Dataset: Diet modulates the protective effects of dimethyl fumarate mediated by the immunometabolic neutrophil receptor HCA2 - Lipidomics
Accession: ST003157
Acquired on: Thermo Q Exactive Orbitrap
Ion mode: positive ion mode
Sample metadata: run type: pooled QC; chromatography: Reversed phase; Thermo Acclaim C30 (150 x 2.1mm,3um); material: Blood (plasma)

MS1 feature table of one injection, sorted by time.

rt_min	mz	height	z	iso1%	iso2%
1.32	1463.807	2.3e6	-	-	-
1.32	796.973	2.1e6	-	-	-
1.32	1480.782	1.2e6	-	-	-
1.41	480.274	1.1e6	-	-	-
1.45	533.322	9.4e5	-	-	-
1.45	498.285	8.2e5	-	-	-
1.45	356.217	6.8e5	-	-	-
1.45	513.159	6.8e5	-	-	-
1.45	501.301	3.1e5	-	-	-
1.50	427.264	4.3e6	1	25	4
1.50	443.238	1.3e6	1	26	-
1.50	472.188	2.5e5	-	-	-
1.50	886.560	2.2e5	-	-	-
1.50	387.271	2.0e5	-	-	-
1.52	504.169	2.0e6	1	28	35
1.52	250.176	4.7e5	1	17	-
1.52	369.261	2.5e5	-	-	-
1.52	821.023	1.7e5	2	61	-
1.52	324.000	1.6e5	-	-	-
1.52	600.207	1.3e5	-	-	-
1.52	277.215	1.1e5	-	-	-
1.52	799.010	1.1e5	-	-	-
1.52	412.244	1.0e5	-	-	-
1.52	656.087	9.8e4	-	-	-
1.52	843.540	9.1e4	-	-	-
1.54	536.332	1.3e5	1	33	-
1.54	871.336	1.1e5	1	60	-
1.54	511.123	9.5e4	-	-	-
1.57	490.194	7.3e5	1	20	58
1.57	321.240	2.8e5	-	-	-
1.57	864.548	1.9e5	1	47	-
1.57	295.225	1.8e5	-	-	-
1.57	279.092	1.6e5	-	-	-
1.57	310.233	1.4e5	-	-	-
1.57	534.313	1.2e5	-	-	-
1.57	771.483	1.1e5	-	-	-
1.57	425.134	8.6e4	-	-	-
1.59	501.286	7.2e5	1	33	-
1.59	512.332	6.1e5	1	20	-
1.59	302.148	3.1e5	1	29	-
